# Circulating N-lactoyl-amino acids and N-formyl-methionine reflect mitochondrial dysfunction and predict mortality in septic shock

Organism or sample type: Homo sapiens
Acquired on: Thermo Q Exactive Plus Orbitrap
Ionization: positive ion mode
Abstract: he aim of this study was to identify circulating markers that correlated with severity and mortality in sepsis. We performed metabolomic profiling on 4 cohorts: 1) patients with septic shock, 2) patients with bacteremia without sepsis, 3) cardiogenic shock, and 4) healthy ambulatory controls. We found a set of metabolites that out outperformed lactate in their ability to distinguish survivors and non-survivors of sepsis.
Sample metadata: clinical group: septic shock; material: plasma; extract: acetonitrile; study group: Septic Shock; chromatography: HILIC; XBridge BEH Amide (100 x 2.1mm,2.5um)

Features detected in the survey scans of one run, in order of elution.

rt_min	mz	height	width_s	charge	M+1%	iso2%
5.26	321.082	8.0e5	6	-	-	-
5.26	139.050	7.9e5	6	-	-	-
5.26	235.025	7.0e5	7	-	-	-
5.26	208.118	6.5e5	5	-	-	-
5.26	418.156	5.1e5	15	-	-	-
5.26	278.017	4.7e5	6	-	-	-
5.26	136.062	4.5e5	5	-	-	-
5.26	222.080	2.3e5	7	-	-	-
5.26	81.045	2.2e5	23	-	-	-
5.26	75.055	2.0e5	9	-	-	-
5.26	159.113	1.8e5	7	-	-	-
5.26	375.261	1.8e5	8	-	-	-
5.26	172.072	1.8e5	14	-	-	-
5.26	170.081	1.8e5	6	-	-	-
5.26	270.095	1.5e5	6	-	-	-
5.28	265.105	1.5e6	6	-	-	-
5.28	302.121	1.3e6	5	-	-	-
5.28	258.109	1.1e6	5	-	-	-
5.28	110.071	7.9e5	6	-	-	-
5.28	156.077	7.5e5	8	-	-	-
5.28	302.142	6.0e5	5	-	-	-
5.28	270.121	5.4e5	3	-	-	-
5.28	227.139	5.3e5	8	-	-	-
5.28	358.222	4.0e5	7	-	-	-
5.28	176.092	3.7e5	8	-	-	-
5.28	243.123	2.6e5	5	-	-	-
5.28	142.086	2.2e5	6	-	-	-
5.28	239.090	2.0e5	6	-	-	-
5.28	247.059	1.7e5	10	-	-	-
5.28	506.124	1.6e5	7	-	-	-
5.30	120.066	2.0e6	6	-	-	-
5.30	100.076	9.2e5	9	-	-	-
5.30	213.123	8.8e5	6	-	-	-
5.30	193.064	8.7e5	6	-	-	-
5.30	267.120	8.5e5	8	-	-	-
5.30	227.103	7.5e5	16	-	-	-
5.30	504.127	5.9e5	8	-	-	-
5.30	241.057	5.8e5	6	-	-	-
5.30	191.018	5.0e5	5	-	-	-
5.30	214.068	4.6e5	6	-	-	-
